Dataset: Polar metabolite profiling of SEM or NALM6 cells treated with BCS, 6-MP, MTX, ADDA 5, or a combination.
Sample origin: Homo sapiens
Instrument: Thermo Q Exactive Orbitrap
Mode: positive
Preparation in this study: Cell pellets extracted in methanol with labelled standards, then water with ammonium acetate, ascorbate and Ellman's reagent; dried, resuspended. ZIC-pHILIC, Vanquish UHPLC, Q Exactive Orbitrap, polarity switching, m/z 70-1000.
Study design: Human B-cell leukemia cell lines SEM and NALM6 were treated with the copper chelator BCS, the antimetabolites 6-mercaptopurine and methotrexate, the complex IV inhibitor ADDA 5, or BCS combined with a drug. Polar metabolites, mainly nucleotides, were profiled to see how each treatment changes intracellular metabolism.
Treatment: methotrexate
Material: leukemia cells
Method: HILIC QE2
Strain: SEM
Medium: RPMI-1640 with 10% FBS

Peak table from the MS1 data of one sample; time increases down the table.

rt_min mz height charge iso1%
12.45 356.082 1.5e5 - -
12.45 398.092 1.4e5 - -
12.47 215.016 3.3e5 - -
12.50 396.077 1.6e5 - -
12.50 142.939 1.3e5 - -
12.52 363.066 8.0e5 1 12
12.55 362.083 2.9e5 - -
12.55 606.084 1.8e5 - -
12.58 621.568 1.4e5 - -
12.60 505.960 8.2e5 - -
12.60 546.988 1.6e5 - -
12.65 378.066 1.9e5 - -
12.65 621.318 1.8e5 - -
12.68 710.506 1.3e5 - -
12.70 361.040 6.3e5 1 14
12.70 383.022 3.1e5 1 16
12.73 710.220 3.3e5 - -
12.73 271.006 1.4e5 - -
12.73 342.043 1.3e5 - -
12.75 306.093 1.3e6 1 12
12.75 248.040 3.0e5 - -
12.75 189.160 2.1e5 - -
12.75 335.072 1.6e5 - -
12.75 828.590 1.5e5 - -
12.75 249.024 1.4e5 - -
12.75 266.050 1.4e5 - -
12.78 328.075 8.1e5 1 10
12.78 263.087 6.7e5 1 9
12.78 710.077 4.0e5 - -
12.78 392.082 1.6e5 - -
12.78 993.707 1.5e5 - -
12.78 370.076 1.4e5 - -
12.80 827.922 2.0e5 3 137
12.80 369.249 1.5e5 - -
12.80 206.055 1.4e5 - -
12.83 709.934 4.2e5 - -
12.83 709.647 1.3e5 1 49
12.85 243.965 4.1e5 - -
12.88 993.506 1.8e5 - -
12.88 828.423 1.7e5 - -
12.90 407.043 4.9e5 1 14
12.90 402.087 4.3e5 1 16
12.90 424.101 3.9e5 1 17
12.90 828.089 2.9e5 - -
12.90 463.071 2.7e5 1 23
12.90 993.306 1.3e5 - -
12.93 480.098 4.6e5 1 20
12.93 709.790 3.0e5 - -
12.93 343.027 1.4e5 - -
12.95 333.093 5.2e5 1 13
12.95 359.058 4.4e5 - -
12.95 485.054 3.2e5 1 21
12.95 621.443 1.9e5 - -
12.98 321.045 2.8e5 - -
13.03 334.077 9.0e5 1 13
13.05 710.363 2.7e5 - -
13.05 406.059 2.2e5 - -
13.05 536.007 1.7e5 1 27
13.05 511.092 1.5e5 - -
13.05 115.087 1.4e5 - -
13.08 133.097 7.2e5 1 6
13.08 301.055 1.3e5 - -
13.10 253.103 2.2e5 - -
13.13 116.071 4.6e5 - -
13.13 162.961 1.4e5 - -
13.20 339.055 1.9e5 - -
13.28 586.994 2.4e5 1 28
13.30 345.045 1.4e6 1 15
13.30 545.965 5.2e5 1 27
13.30 563.977 1.8e5 1 25
13.30 405.009 1.7e5 - -
13.33 380.082 7.7e5 1 15
13.33 317.050 2.9e5 1 18
13.33 327.034 2.8e5 1 15
13.33 171.029 2.8e5 - -
13.33 153.018 2.0e5 - -
13.33 407.020 1.5e5 1 18
13.33 341.048 1.4e5 - -
13.35 482.114 3.7e5 1 19
13.35 386.071 2.6e5 1 15
13.35 358.076 2.0e5 - -
13.35 466.119 1.4e5 - -
13.35 152.057 1.3e5 - -
13.38 401.011 4.8e5 1 15
13.43 347.072 9.7e5 1 12
13.46 369.054 2.7e5 1 13
13.48 161.129 2.4e5 - -
13.48 520.105 1.5e5 - -
13.53 144.102 1.5e5 - -
13.58 366.066 9.8e5 1 14
13.58 371.022 7.0e5 1 15
13.61 331.029 2.9e5 1 12
13.63 393.004 1.2e5 - -
13.79 301.055 1.4e5 - -
13.87 164.921 1.5e5 - -
13.99 347.072 4.5e5 1 15
14.02 246.181 5.6e5 - -
14.02 441.135 3.4e5 1 21
14.04 360.032 1.5e6 1 15
14.04 276.071 1.0e6 1 13
